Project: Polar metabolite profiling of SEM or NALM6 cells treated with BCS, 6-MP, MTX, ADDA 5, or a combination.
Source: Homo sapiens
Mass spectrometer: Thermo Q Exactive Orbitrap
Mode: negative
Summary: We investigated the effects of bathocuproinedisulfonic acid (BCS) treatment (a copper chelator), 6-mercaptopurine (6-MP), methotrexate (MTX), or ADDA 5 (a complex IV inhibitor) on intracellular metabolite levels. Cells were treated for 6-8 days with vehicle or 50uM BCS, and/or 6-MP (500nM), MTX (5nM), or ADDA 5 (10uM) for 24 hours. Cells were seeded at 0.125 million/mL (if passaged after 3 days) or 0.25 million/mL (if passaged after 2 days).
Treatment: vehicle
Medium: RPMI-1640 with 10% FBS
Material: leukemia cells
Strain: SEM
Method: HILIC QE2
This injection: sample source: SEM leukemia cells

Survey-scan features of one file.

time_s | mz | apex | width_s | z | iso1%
502 | 215.068 | 3.5e5 | 15 | - | -
502 | 461.105 | 2.6e5 | 10 | 1 | 36
502 | 130.982 | 2.6e5 | 12 | - | -
502 | 271.067 | 2.4e5 | 9 | - | -
502 | 76.970 | 2.1e5 | 9 | - | -
504 | 87.009 | 3.0e6 | 41 | - | -
504 | 160.993 | 1.8e6 | 13 | - | -
504 | 165.068 | 6.5e5 | 16 | - | -
504 | 202.037 | 5.9e5 | 40 | - | -
504 | 163.052 | 3.8e5 | 9 | - | -
504 | 318.083 | 3.3e5 | 22 | - | -
505 | 281.051 | 2.3e6 | 6 | 1 | 15
505 | 357.058 | 1.4e6 | 13 | - | -
505 | 259.057 | 3.8e5 | 14 | - | -
505 | 311.062 | 3.7e5 | 8 | - | -
505 | 199.037 | 2.4e5 | 7 | - | -
506 | 348.057 | 1.1e6 | 13 | 1 | 18
506 | 174.042 | 1.1e6 | 26 | - | -
506 | 353.054 | 8.6e5 | 16 | 1 | 12
506 | 286.057 | 8.2e5 | 9 | - | -
506 | 156.031 | 3.8e5 | 9 | - | -
506 | 347.062 | 3.3e5 | 11 | - | -
506 | 155.002 | 3.2e5 | 6 | - | -
506 | 158.995 | 3.2e5 | 6 | - | -
506 | 88.988 | 2.9e5 | 15 | - | -
506 | 218.031 | 2.8e5 | 10 | - | -
506 | 135.058 | 2.8e5 | 10 | - | -
506 | 352.057 | 2.7e5 | 13 | - | -
506 | 147.058 | 2.6e5 | 9 | - | -
506 | 114.021 | 2.0e5 | 7 | - | -
506 | 364.069 | 2.0e5 | 7 | - | -
508 | 200.021 | 6.1e5 | 19 | - | -
508 | 145.005 | 4.1e5 | 6 | - | -
508 | 331.029 | 2.9e5 | 7 | - | -
508 | 330.047 | 2.5e5 | 13 | - | -
508 | 337.089 | 2.5e5 | 12 | - | -
508 | 403.061 | 2.4e5 | 8 | 1 | 17
508 | 310.998 | 2.4e5 | 12 | - | -
508 | 333.063 | 2.2e5 | 7 | - | -
508 | 290.069 | 2.1e5 | 7 | - | -
509 | 230.067 | 8.1e5 | 13 | - | -
509 | 334.059 | 5.5e5 | 10 | - | -
509 | 255.063 | 2.2e5 | 13 | - | -
509 | 144.969 | 2.8e6 | 6 | - | -
509 | 88.040 | 2.8e6 | 12 | - | -
509 | 160.026 | 1.4e6 | 18 | - | -
509 | 262.057 | 1.3e6 | 11 | - | -
509 | 191.040 | 1.0e6 | 21 | - | -
509 | 323.043 | 9.5e5 | 6 | 1 | 10
509 | 118.052 | 8.5e5 | 26 | - | -
509 | 263.041 | 7.2e5 | 11 | - | -
509 | 362.054 | 6.9e5 | 8 | 1 | 28
509 | 141.021 | 4.5e5 | 22 | - | -
509 | 152.037 | 3.8e5 | 13 | - | -
509 | 378.049 | 2.9e5 | 8 | - | -
509 | 128.000 | 2.8e5 | 12 | - | -
509 | 331.067 | 2.7e5 | 8 | - | -
509 | 380.052 | 2.6e5 | 6 | - | -
509 | 267.008 | 2.2e5 | 9 | - | -
509 | 285.049 | 2.0e5 | 9 | - | -
509 | 236.078 | 2.0e5 | 4 | - | -
511 | 289.037 | 3.5e6 | 8 | 1 | 13
511 | 381.048 | 6.4e5 | 9 | - | -
511 | 317.032 | 3.7e6 | 6 | 1 | 12
511 | 145.023 | 3.0e6 | 16 | - | -
511 | 144.008 | 2.8e6 | 16 | - | -
511 | 351.038 | 1.4e6 | 6 | 1 | 17
511 | 235.046 | 1.3e6 | 9 | 1 | 11
511 | 145.027 | 1.0e6 | 4 | - | -
511 | 288.041 | 9.6e5 | 6 | - | -
511 | 319.048 | 7.2e5 | 7 | 1 | 5
511 | 358.040 | 6.5e5 | 8 | 1 | 11
511 | 344.043 | 4.8e5 | 7 | - | -
511 | 217.036 | 4.0e5 | 13 | - | -
511 | 405.068 | 3.9e5 | 10 | - | -
511 | 185.988 | 3.8e5 | 13 | - | -
511 | 322.047 | 2.8e5 | 7 | - | -
511 | 291.008 | 2.4e5 | 16 | - | -
511 | 232.047 | 2.3e5 | 16 | - | -
511 | 297.006 | 2.3e5 | 6 | - | -
511 | 273.043 | 2.2e5 | 4 | - | -
511 | 367.014 | 2.1e5 | 6 | - | -
511 | 305.032 | 2.1e5 | 13 | - | -
511 | 247.995 | 2.0e5 | 8 | - | -
511 | 279.072 | 2.0e5 | 4 | - | -
511 | 245.078 | 2.0e5 | 9 | - | -
511 | 459.059 | 2.0e5 | 4 | - | -
512 | 316.068 | 2.1e6 | 9 | 1 | 18
512 | 229.977 | 1.1e6 | 10 | - | -
512 | 298.025 | 9.7e5 | 7 | - | -
512 | 249.025 | 8.7e5 | 19 | - | -
512 | 316.036 | 8.6e5 | 7 | - | -
512 | 313.018 | 7.8e5 | 7 | 1 | 24
512 | 375.998 | 6.2e5 | 8 | 1 | 26
512 | 353.073 | 5.7e5 | 8 | - | -
512 | 222.992 | 5.5e5 | 6 | - | -
512 | 292.067 | 5.3e5 | 54 | - | -
512 | 408.059 | 4.3e5 | 9 | - | -
512 | 283.987 | 4.1e5 | 8 | - | -
512 | 333.027 | 3.6e5 | 7 | - | -
512 | 73.029 | 3.6e5 | 13 | - | -
512 | 309.083 | 3.2e5 | 9 | - | -
512 | 435.059 | 3.1e5 | 9 | - | -
512 | 373.078 | 3.1e5 | 7 | - | -
512 | 361.022 | 3.0e5 | 14 | - | -
512 | 350.042 | 3.0e5 | 8 | - | -
512 | 379.069 | 2.5e5 | 12 | - | -
512 | 466.084 | 2.4e5 | 10 | - | -
512 | 396.971 | 2.0e5 | 28 | - | -
514 | 320.063 | 2.7e6 | 15 | - | -
514 | 182.989 | 1.6e6 | 15 | - | -
514 | 362.042 | 1.5e6 | 13 | - | -
514 | 127.005 | 1.1e6 | 15 | - | -
514 | 406.044 | 5.7e5 | 8 | - | -
514 | 378.037 | 5.5e5 | 10 | - | -
514 | 389.053 | 4.7e5 | 7 | - | -
514 | 100.040 | 4.5e5 | 51 | - | -
514 | 408.047 | 4.3e5 | 9 | - | -
514 | 216.994 | 3.9e5 | 9 | - | -
514 | 308.981 | 3.8e5 | 4 | - | -
514 | 140.984 | 2.9e5 | 6 | - | -
514 | 304.068 | 2.4e5 | 25 | - | -
514 | 352.089 | 2.3e5 | 7 | - | -
514 | 461.038 | 2.2e5 | 4 | - | -
514 | 540.084 | 2.1e5 | 7 | - | -
514 | 423.005 | 2.0e5 | 7 | - | -
514 | 375.057 | 1.9e5 | 4 | - | -
514 | 290.088 | 1.9e5 | 4 | - | -
515 | 390.049 | 9.3e5 | 10 | 1 | 28
515 | 301.037 | 4.5e5 | 9 | - | -
515 | 379.033 | 2.1e6 | 11 | 1 | 22
515 | 344.031 | 1.9e6 | 7 | - | -
515 | 214.997 | 1.0e6 | 15 | - | -
515 | 154.016 | 6.2e5 | 84 | - | -
515 | 202.974 | 5.2e5 | 13 | - | -
515 | 86.001 | 5.1e5 | 13 | - | -
515 | 244.046 | 3.7e5 | 8 | - | -
515 | 124.989 | 3.1e5 | 9 | - | -
515 | 131.025 | 2.9e5 | 13 | - | -
515 | 512.089 | 2.8e5 | 11 | - | -
515 | 371.046 | 2.8e5 | 18 | - | -
515 | 410.047 | 2.3e5 | 6 | - | -
515 | 385.052 | 2.2e5 | 10 | - | -
515 | 296.015 | 2.1e5 | 9 | - | -
517 | 390.037 | 4.0e6 | 9 | - | -
517 | 145.060 | 3.5e6 | 7 | - | -
517 | 143.000 | 3.2e6 | 19 | - | -
517 | 85.029 | 2.0e6 | 15 | - | -
517 | 208.986 | 6.0e5 | 29 | - | -
517 | 405.029 | 4.2e5 | 7 | 1 | 8
517 | 439.073 | 4.0e5 | 5 | - | -
517 | 321.066 | 3.8e5 | 13 | - | -
517 | 366.970 | 2.1e5 | 4 | - | -
518 | 130.024 | 1.5e6 | 16 | - | -
518 | 145.027 | 1.3e6 | 12 | - | -
518 | 409.043 | 1.2e6 | 12 | - | -
518 | 308.099 | 4.5e5 | 12 | - | -
518 | 281.028 | 3.7e5 | 9 | - | -
518 | 297.023 | 3.4e5 | 8 | - | -
518 | 196.987 | 3.0e5 | 6 | - | -
518 | 202.037 | 3.0e5 | 9 | - | -
518 | 422.004 | 2.7e5 | 9 | - | -
518 | 347.043 | 2.6e5 | 4 | - | -
518 | 586.993 | 2.5e5 | 11 | 1 | 20
520 | 96.970 | 9.1e5 | 23 | - | -
520 | 215.033 | 7.2e5 | 13 | - | -
520 | 134.047 | 6.5e5 | 13 | - | -
520 | 98.967 | 4.3e5 | 25 | - | -
520 | 217.030 | 3.2e5 | 6 | - | -
520 | 515.089 | 2.9e5 | 12 | 1 | 18
520 | 395.084 | 2.5e5 | 15 | - | -
520 | 263.059 | 2.1e5 | 4 | - | -
521 | 226.997 | 2.7e6 | 13 | 1 | 7
521 | 401.066 | 5.6e5 | 8 | 1 | 18
521 | 226.013 | 4.6e5 | 11 | - | -
521 | 393.079 | 3.8e5 | 9 | - | -
521 | 506.981 | 3.6e5 | 16 | 1 | 20
521 | 160.992 | 3.2e5 | 9 | - | -
521 | 307.031 | 2.6e5 | 16 | - | -
521 | 228.010 | 2.3e5 | 9 | - | -
521 | 400.069 | 2.2e5 | 6 | - | -
521 | 92.928 | 2.2e5 | 6 | - | -
521 | 264.072 | 2.2e5 | 18 | - | -
521 | 325.041 | 2.1e5 | 9 | - | -
523 | 231.052 | 1.3e6 | 12 | - | -
523 | 423.090 | 8.7e5 | 8 | 1 | 16
523 | 213.982 | 3.2e5 | 31 | - | -
523 | 155.994 | 2.4e5 | 25 | - | -
524 | 141.032 | 2.0e6 | 12 | 1 | 6
524 | 364.057 | 2.0e6 | 10 | - | -
524 | 323.062 | 1.6e6 | 29 | 1 | 14
524 | 242.080 | 1.0e6 | 10 | 1 | 11
524 | 234.062 | 6.2e5 | 13 | - | -
524 | 123.021 | 3.9e5 | 12 | - | -
524 | 162.042 | 3.8e5 | 26 | - | -
524 | 244.023 | 2.2e5 | 12 | - | -
524 | 114.021 | 2.1e5 | 24 | - | -
525 | 375.086 | 5.6e5 | 9 | 1 | 24
525 | 319.048 | 4.4e5 | 16 | - | -
525 | 292.074 | 2.5e5 | 6 | 1 | 29
